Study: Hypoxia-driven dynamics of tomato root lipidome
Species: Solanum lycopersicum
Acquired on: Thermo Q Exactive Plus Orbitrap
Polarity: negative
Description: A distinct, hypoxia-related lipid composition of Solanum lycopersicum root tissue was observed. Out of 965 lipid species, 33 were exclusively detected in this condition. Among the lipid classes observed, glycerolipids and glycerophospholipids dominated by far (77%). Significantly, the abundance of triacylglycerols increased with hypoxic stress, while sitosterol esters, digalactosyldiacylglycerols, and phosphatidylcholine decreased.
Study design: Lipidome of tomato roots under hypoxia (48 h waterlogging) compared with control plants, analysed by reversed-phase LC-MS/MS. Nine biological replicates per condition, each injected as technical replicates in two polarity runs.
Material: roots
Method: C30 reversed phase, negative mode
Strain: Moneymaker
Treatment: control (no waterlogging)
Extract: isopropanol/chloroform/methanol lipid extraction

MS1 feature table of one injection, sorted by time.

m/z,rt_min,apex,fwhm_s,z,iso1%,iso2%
767.5316,14.10,1.6e5,8,1,38,16
891.5453,14.10,6.5e4,7,1,52,-
112.9975,14.10,5.5e4,10,-,-,-
106.8476,14.13,8.4e4,9,-,-,-
785.5423,14.13,5.3e4,7,-,-,-
146.9224,14.15,3.6e5,46,-,-,-
797.5427,14.15,2.4e5,10,1,45,11
112.9801,14.15,1.2e5,14,-,-,-
113.9249,14.17,4.4e5,9,-,-,-
743.4877,14.17,1.5e5,11,1,43,21
113.0232,14.20,1.8e5,18,-,-,-
692.5227,14.20,7.2e4,14,1,30,-
127.0388,14.23,7.6e4,17,-,-,-
840.5766,14.23,5.9e4,9,-,-,-
790.5610,14.25,3.1e5,14,1,39,11
397.3689,14.25,2.1e5,16,1,28,-
529.5315,14.25,1.9e5,12,1,35,-
565.5098,14.25,1.2e5,12,1,28,30
592.5291,14.25,9.1e4,16,1,37,-
193.9311,14.25,5.1e4,29,-,-,-
145.0396,14.25,5.1e4,27,-,-,-
142.9278,14.28,3.2e5,14,-,-,-
642.5202,14.28,1.9e5,11,-,-,-
673.4726,14.28,1.9e5,23,1,22,38
812.5457,14.28,1.4e5,16,1,42,24
687.5221,14.28,1.3e5,17,-,-,-
575.4912,14.28,9.8e4,12,2,40,-
118.9229,14.31,4.6e5,21,-,-,-
717.4720,14.31,2.4e5,23,1,41,14
614.5004,14.31,2.3e5,23,-,-,-
112.9806,14.31,1.9e5,18,-,-,-
112.9803,14.31,1.6e5,19,-,-,-
688.5105,14.31,1.4e5,14,-,-,-
112.9456,14.31,1.2e5,26,-,-,-
600.5214,14.31,1.1e5,16,1,38,-
115.9149,14.31,8.1e4,19,-,-,-
100.9245,14.33,3.1e5,14,-,-,-
987.6266,14.33,2.5e5,13,1,53,-
130.9277,14.33,2.4e5,10,-,-,-
697.4819,14.33,1.8e5,18,1,44,-
341.8574,14.33,8.1e4,22,-,-,-
146.9265,14.33,7.5e4,21,-,-,-
173.9253,14.33,7.1e4,22,-,-,-
180.9726,14.33,6.2e4,19,-,-,-
255.2329,14.33,5.4e4,17,-,-,-
696.4700,14.33,5.0e4,25,-,-,-
260.8992,14.33,5.0e4,7,-,-,-
133.9224,14.36,5.4e5,36,1,9,-
117.9178,14.36,4.8e5,18,-,-,-
101.9323,14.36,4.5e5,31,1,6,-
200.8583,14.36,3.6e5,8,-,-,-
134.8934,14.36,2.9e5,27,-,-,-
113.0237,14.36,2.1e5,8,-,-,-
226.9781,14.36,1.6e5,10,-,-,-
259.9007,14.36,1.5e5,8,-,-,-
728.4783,14.36,1.5e5,10,1,50,-
131.9144,14.36,1.4e5,22,1,12,-
213.9103,14.36,1.3e5,10,-,-,-
303.8986,14.36,1.2e5,10,1,26,-
160.9174,14.36,1.2e5,17,-,-,-
723.5093,14.36,1.1e5,18,-,-,-
112.9440,14.36,1.1e5,20,-,-,-
342.8551,14.36,1.0e5,14,-,-,-
437.2059,14.36,1.0e5,16,1,22,-
786.5728,14.36,1.0e5,10,1,47,-
158.9692,14.36,1.0e5,14,-,-,-
158.9814,14.36,1.0e5,26,-,-,-
115.9151,14.36,9.4e4,30,-,-,-
682.4876,14.36,9.1e4,13,1,39,-
101.9227,14.36,8.7e4,29,-,-,-
159.0398,14.36,8.5e4,20,-,-,-
115.9602,14.36,8.0e4,19,-,-,-
669.4508,14.36,7.2e4,22,1,45,-
160.8917,14.36,6.4e4,27,-,-,-
118.9314,14.36,6.2e4,29,-,-,-
201.8584,14.36,6.2e4,11,-,-,-
115.8777,14.36,5.8e4,27,-,-,-
160.9344,14.36,5.3e4,13,-,-,-
551.1995,14.36,5.2e4,10,-,-,-
210.9160,14.36,5.0e4,13,-,-,-
643.1790,14.39,2.1e5,8,1,42,14
128.9273,14.39,1.1e5,23,-,-,-
199.8504,14.39,1.1e5,10,-,-,-
158.9675,14.39,1.1e5,18,-,-,-
102.9305,14.39,1.1e5,19,-,-,-
796.5979,14.39,1.1e5,13,-,-,-
112.9875,14.39,1.0e5,20,-,-,-
580.4948,14.39,1.0e5,13,1,41,-
145.9257,14.39,7.8e4,30,-,-,-
101.9400,14.39,7.8e4,23,-,-,-
256.9063,14.39,7.0e4,11,-,-,-
159.0410,14.39,6.6e4,11,-,-,-
115.9160,14.39,6.4e4,27,-,-,-
115.9608,14.39,6.3e4,12,-,-,-
144.9587,14.39,6.0e4,23,-,-,-
334.8551,14.39,6.0e4,7,-,-,-
228.9056,14.39,5.4e4,13,-,-,-
336.8556,14.39,5.2e4,8,-,-,-
629.1268,14.39,5.1e4,10,-,-,-
146.9224,14.41,3.1e5,11,-,-,-
807.5299,14.41,1.2e5,18,1,45,-
597.1889,14.41,1.0e5,13,1,43,-
742.5394,14.41,8.9e4,13,-,-,-
598.5055,14.41,7.9e4,15,-,-,-
159.8929,14.41,6.3e4,24,-,-,-
712.4835,14.41,5.1e4,14,-,-,-
615.5040,14.44,1.1e5,23,-,-,-
127.0388,14.44,8.2e4,17,-,-,-
157.9000,14.44,7.6e4,22,-,-,-
861.5506,14.47,8.3e4,19,-,-,-
112.9977,14.47,6.1e4,26,-,-,-
313.0788,14.47,5.8e4,10,-,-,-
455.3746,14.51,5.8e4,11,-,-,-
113.9249,14.53,5.2e5,7,-,-,-
136.8905,14.53,9.8e4,26,-,-,-
112.9808,14.53,8.0e4,4,-,-,-
781.5732,14.58,1.1e5,16,1,53,-
862.4395,14.58,1.0e5,18,-,-,-
117.9177,14.59,2.7e5,10,-,-,-
854.5925,14.59,1.8e5,15,1,45,-
715.4588,14.59,6.1e4,14,-,-,-
713.8974,14.59,6.1e4,15,-,-,-
640.5167,14.60,1.1e5,10,1,34,-
782.4964,14.60,7.3e4,17,1,48,-
814.4339,14.61,3.0e5,13,1,57,23
715.1355,14.61,7.9e4,15,1,42,-
863.4376,14.62,1.7e5,17,1,58,-
178.6284,14.62,5.6e4,14,-,-,-
749.5255,14.62,5.1e4,17,-,-,-
773.5344,14.63,1.1e5,15,-,-,-
239.0595,14.67,6.6e4,9,-,-,-
313.0787,14.67,6.4e4,9,-,-,-
112.9977,14.67,5.8e4,11,-,-,-
111.0073,14.67,5.0e4,4,-,-,-
747.5187,14.68,4.9e5,13,1,46,-
165.0399,14.68,1.3e5,7,-,-,-
774.5380,14.68,6.3e4,15,-,-,-
112.9804,14.70,1.1e5,8,-,-,-
778.5611,14.73,8.3e4,11,1,47,15
112.9803,14.76,1.2e5,12,-,-,-
702.5083,14.79,6.8e4,18,1,41,-
965.5058,14.80,8.6e4,11,1,64,21
113.9249,14.82,3.1e5,4,-,-,-
861.5505,14.84,4.4e5,12,1,54,14
781.5474,14.84,6.2e4,10,1,49,-
117.9178,14.86,2.2e5,11,-,-,-
248.9604,14.88,5.6e4,20,-,-,-
146.9225,14.90,3.4e5,38,-,-,-
894.6233,14.92,8.4e4,15,1,57,-
112.9800,14.95,1.8e5,10,-,-,-
811.5586,14.95,1.3e5,10,1,38,-
112.9975,14.95,8.2e4,14,-,-,-
849.5503,14.97,3.2e5,10,1,52,16
987.6270,14.97,1.7e5,10,1,53,23
804.5766,15.00,1.2e5,11,1,46,-
708.5462,15.05,2.1e5,13,-,-,-
160.8916,15.05,8.0e4,23,-,-,-
113.0244,15.08,7.6e4,24,-,-,-
686.4855,15.10,2.4e5,22,-,-,-
837.5743,15.10,2.1e5,10,1,34,17
112.9454,15.10,1.6e5,8,-,-,-
812.5457,15.10,7.6e4,13,1,34,30
697.4818,15.10,7.4e4,30,-,-,-
158.9815,15.13,1.2e5,19,-,-,-
158.9097,15.13,9.9e4,18,-,-,-
116.8860,15.13,6.2e4,29,-,-,-
158.8922,15.13,5.1e4,53,-,-,-
766.5399,15.16,4.2e5,10,1,62,15
226.9782,15.16,2.4e5,19,-,-,-
131.9144,15.16,2.2e5,19,-,-,-
695.4660,15.16,9.2e4,29,1,40,-
115.9405,15.16,6.2e4,45,-,-,-
483.1962,15.16,6.1e4,19,-,-,-
685.4819,15.19,4.7e5,26,-,-,-
259.9008,15.19,3.8e5,13,-,-,-
201.8585,15.19,2.1e5,16,-,-,-
303.8986,15.19,1.9e5,15,-,-,-
115.9150,15.19,1.5e5,40,-,-,-
551.1989,15.19,1.4e5,10,-,-,-
334.8550,15.19,1.3e5,16,-,-,-
115.9596,15.19,1.2e5,11,-,-,-
335.8561,15.19,1.0e5,15,-,-,-
274.8960,15.19,9.0e4,13,-,-,-
407.1689,15.19,8.6e4,24,-,-,-
198.8638,15.19,8.1e4,14,-,-,-
338.8577,15.19,7.7e4,15,-,-,-
116.9679,15.19,7.4e4,8,-,-,-
731.4878,15.19,6.7e4,22,1,61,-
799.5576,15.19,6.4e4,8,-,-,-
332.8554,15.19,5.8e4,16,-,-,-
144.9780,15.19,5.8e4,21,-,-,-
242.9058,15.19,5.8e4,13,-,-,-
202.8569,15.19,5.7e4,10,-,-,-
687.4884,15.19,5.7e4,25,-,-,-
134.8935,15.21,4.7e5,18,-,-,-
130.9278,15.21,3.6e5,37,-,-,-
597.1889,15.21,2.4e5,26,1,38,-
113.0233,15.21,2.4e5,10,-,-,-
112.9875,15.21,1.7e5,28,-,-,-
136.8905,15.21,1.6e5,37,-,-,-
256.9064,15.21,1.5e5,13,-,-,-
159.0407,15.21,1.2e5,22,-,-,-
629.1270,15.21,1.0e5,14,1,36,-
583.1367,15.21,9.8e4,13,1,32,-
176.9124,15.21,9.2e4,13,-,-,-
330.8571,15.21,9.0e4,15,-,-,-
417.8761,15.21,8.2e4,16,-,-,-
116.9306,15.21,7.4e4,19,-,-,-
711.4978,15.21,5.5e4,18,-,-,-
307.9045,15.21,5.0e4,24,-,-,-
643.1790,15.24,4.7e5,24,-,-,-
112.9802,15.27,2.2e5,36,-,-,-
158.9675,15.27,1.4e5,35,-,-,-
116.9238,15.27,7.4e4,14,-,-,-
146.9223,15.29,3.2e5,21,-,-,-
726.4989,15.29,8.5e4,11,1,61,-
112.9978,15.29,7.8e4,34,-,-,-
645.1819,15.29,7.3e4,19,1,30,-
612.5214,15.29,6.6e4,13,-,-,-
812.5821,15.32,9.7e4,14,1,49,-
127.0388,15.32,8.5e4,42,-,-,-
519.4056,15.32,6.8e4,14,-,-,-
112.9809,15.35,1.7e5,10,-,-,-
877.4539,15.35,9.7e4,16,1,71,29
773.5340,15.37,1.1e5,18,1,66,-
828.4492,15.37,1.1e5,11,1,48,-
876.4549,15.37,5.6e4,13,-,-,-
778.5612,15.40,1.3e5,15,1,46,-
728.5918,15.40,8.8e4,11,-,-,-
770.5347,15.43,7.8e4,14,1,43,-
567.3824,15.45,2.5e5,13,1,34,29
702.5083,15.45,8.9e4,16,1,45,-
736.4926,15.45,5.3e4,13,-,-,-
954.6596,15.48,2.5e5,10,1,62,21
766.5401,15.48,9.6e4,10,-,-,-
937.6116,15.48,6.9e4,11,1,59,-
761.5344,15.51,2.6e5,13,1,59,13
582.5107,15.51,8.5e4,11,1,33,-
115.8794,15.51,8.0e4,23,-,-,-
111.0075,15.51,5.1e4,45,-,-,-
754.5398,15.56,5.6e5,13,1,47,17
146.9222,15.56,3.4e5,16,1,7,-
411.3847,15.59,3.6e5,15,1,27,-
913.5357,15.59,8.0e4,11,1,70,-
867.5457,15.59,7.2e4,6,1,36,-
116.8867,15.59,5.2e4,29,-,-,-
523.3563,15.61,9.0e4,13,1,38,-
842.5921,15.64,2.8e5,13,1,52,15
127.0388,15.64,6.8e4,21,-,-,-
112.9802,15.67,2.2e5,52,-,-,-
601.3437,15.70,3.8e5,13,1,38,65
863.5662,15.70,9.0e4,13,1,72,-
715.3367,15.70,7.8e4,14,1,46,94
788.5468,15.70,6.5e4,13,1,59,-
180.9726,15.72,9.8e4,234,-,-,-
963.6268,15.75,3.6e5,13,1,62,20
112.9883,15.75,2.2e5,86,-,-,-
193.9311,15.75,5.0e4,16,-,-,-
825.5741,15.78,2.7e5,13,1,46,-
112.9976,15.78,7.5e4,23,-,-,-
119.9334,15.78,5.6e4,35,-,-,-
130.9278,15.80,3.0e5,19,-,-,-
112.9448,15.80,1.6e5,50,-,-,-
407.1690,15.80,8.4e4,65,-,-,-
158.9834,15.80,6.6e4,13,-,-,-
111.0074,15.80,5.7e4,27,-,-,-
158.9086,15.83,9.9e4,37,-,-,-
800.5455,15.83,8.8e4,13,1,38,-
425.4003,15.83,5.2e4,6,-,-,-
119.9308,15.83,5.0e4,27,-,-,-
100.9246,15.86,4.9e5,13,-,-,-
112.9809,15.86,2.0e5,26,-,-,-
115.9613,15.86,8.1e4,11,-,-,-
159.0417,15.86,6.1e4,13,-,-,-
301.9041,15.86,5.0e4,23,-,-,-
158.9815,15.88,1.2e5,55,-,-,-
144.9283,15.88,8.8e4,34,-,-,-
433.3689,15.91,1.1e5,63,1,36,-
180.8833,15.91,5.5e4,37,-,-,-
894.6078,15.94,6.3e4,8,1,62,-
157.9000,15.96,1.2e5,31,-,-,-
242.9057,15.96,1.2e5,26,-,-,-
583.1367,15.96,1.0e5,40,-,-,-
158.8922,15.96,7.2e4,32,-,-,-
112.9976,15.96,7.2e4,19,-,-,-
812.5454,15.99,5.0e5,13,1,54,-
989.6430,15.99,1.8e5,14,1,63,18
629.1269,15.99,1.2e5,35,-,-,-
160.8916,15.99,1.1e5,24,-,-,-
173.9254,15.99,1.0e5,205,-,-,-
338.8578,15.99,1.0e5,26,-,-,-
176.9125,15.99,8.9e4,35,-,-,-
127.0388,15.99,8.7e4,74,-,-,-
749.5343,16.02,3.5e5,13,1,40,15
303.8987,16.02,3.4e5,31,1,27,-
160.9174,16.02,3.1e5,31,-,-,-
131.9145,16.02,2.5e5,66,-,-,-
134.9207,16.02,2.3e5,39,-,-,-
119.9231,16.02,1.1e5,32,-,-,-
115.9595,16.02,1.1e5,19,-,-,-
690.5083,16.02,9.6e4,11,1,36,-
144.9275,16.02,7.9e4,40,-,-,-
100.9447,16.02,5.6e4,21,-,-,-
146.9302,16.02,5.5e4,23,-,-,-
144.9782,16.02,5.3e4,18,-,-,-
246.8237,16.02,5.0e4,32,-,-,-
199.8505,16.04,5.2e5,27,-,-,-
130.9278,16.04,3.8e5,14,-,-,-
333.8562,16.04,1.7e5,26,-,-,-
260.8991,16.04,1.4e5,24,-,-,-
160.9345,16.04,1.2e5,34,-,-,-
332.8553,16.04,9.1e4,27,-,-,-
228.8535,16.04,8.4e4,21,-,-,-
115.9249,16.04,7.9e4,32,-,-,-
244.8486,16.04,7.9e4,21,-,-,-
826.5974,16.04,7.5e4,10,-,-,-
673.4800,16.04,7.1e4,31,1,37,-
259.9008,16.07,5.4e5,24,1,7,-
100.9246,16.07,5.2e5,16,-,-,-
201.8585,16.07,3.6e5,24,-,-,-
213.9103,16.07,3.3e5,29,-,-,-
256.9064,16.07,2.3e5,26,-,-,-
198.8639,16.07,1.7e5,26,-,-,-
274.8960,16.07,1.7e5,27,1,22,-
146.9266,16.07,1.6e5,32,-,-,-
210.9160,16.07,1.5e5,29,-,-,-
158.9678,16.07,1.4e5,79,-,-,-
330.8572,16.07,1.2e5,27,-,-,-
335.8562,16.07,1.1e5,29,-,-,-
214.9088,16.07,9.4e4,29,-,-,-
202.8568,16.07,8.0e4,14,-,-,-
878.6280,16.07,6.8e4,11,1,71,-
136.8905,16.10,2.4e5,26,-,-,-
417.8761,16.10,2.1e5,24,1,34,-
334.8549,16.10,1.7e5,27,-,-,-
115.8783,16.10,1.2e5,34,-,-,-
135.8937,16.10,9.8e4,26,-,-,-
116.8857,16.10,7.2e4,34,-,-,-
159.9818,16.10,7.1e4,80,-,-,-
144.8650,16.10,6.5e4,34,-,-,-
197.8560,16.10,6.3e4,26,-,-,-
770.5708,16.10,5.8e4,13,-,-,-
116.9213,16.10,5.0e4,29,-,-,-
130.9278,16.13,3.8e5,8,-,-,-
742.5399,16.13,3.3e5,18,1,49,15
336.8558,16.13,2.1e5,31,-,-,-
115.9151,16.13,1.6e5,50,-,-,-
115.9160,16.13,1.2e5,11,-,-,-
158.9690,16.13,1.1e5,23,-,-,-
695.4665,16.13,7.9e4,16,-,-,-
144.9174,16.13,6.9e4,18,-,-,-
293.8701,16.13,5.1e4,19,-,-,-
335.9124,16.13,5.0e4,24,-,-,-
159.0415,16.15,8.2e4,11,-,-,-
116.9694,16.15,6.1e4,11,-,-,-
792.5766,16.18,3.2e5,13,1,46,15
775.5502,16.18,7.0e4,15,-,-,-
203.8832,16.18,5.5e4,42,-,-,-
754.5396,16.23,1.9e5,13,1,54,17
112.9806,16.26,2.0e5,30,-,-,-
951.6262,16.26,9.1e4,14,1,78,-
146.9223,16.29,3.4e5,50,-,-,-
239.0595,16.29,9.2e4,9,-,-,-
815.5638,16.29,8.0e4,13,-,-,-
165.0400,16.29,6.2e4,8,-,-,-
856.6079,16.31,2.8e5,15,1,59,18
871.6268,16.31,9.7e4,18,-,-,-
598.1914,16.31,8.9e4,55,-,-,-
248.9604,16.31,7.7e4,39,-,-,-
584.5263,16.31,7.3e4,12,-,-,-
551.1990,16.36,1.3e5,54,-,-,-
112.9977,16.36,7.4e4,14,-,-,-
870.6234,16.38,1.7e5,18,-,-,-
581.5269,16.38,7.9e4,13,1,57,-
813.5746,16.40,4.8e5,13,1,49,16
989.6422,16.40,3.1e5,12,1,60,24
112.9801,16.43,1.9e5,13,-,-,-
863.5661,16.43,7.8e4,9,-,-,-
416.2276,16.43,5.1e4,60,-,-,-
779.6051,16.46,6.0e4,21,-,-,-
134.8934,16.48,4.9e5,6,-,-,-
977.6417,16.51,1.2e5,13,1,48,-
332.8267,16.54,1.1e5,27,-,-,-
159.0395,16.54,1.1e5,16,-,-,-
384.2628,16.54,8.3e4,34,-,-,-
115.9601,16.56,1.1e5,20,-,-,-
839.5892,16.56,7.4e4,10,1,51,-
705.5130,16.56,6.6e4,10,-,-,-
342.8551,16.59,3.2e5,86,-,-,-
202.8568,16.59,1.2e5,19,-,-,-
275.8959,16.59,6.0e4,16,-,-,-
775.4827,16.59,5.3e4,6,-,-,-
111.0075,16.59,5.3e4,32,-,-,-
158.8920,16.59,5.2e4,20,-,-,-
201.8585,16.62,4.8e5,18,1,9,-
130.9278,16.62,3.8e5,20,-,-,-
158.9812,16.62,1.4e5,39,-,-,-
158.9806,16.62,1.1e5,28,-,-,-
343.8524,16.62,9.5e4,19,-,-,-
642.5319,16.62,8.1e4,13,1,34,-
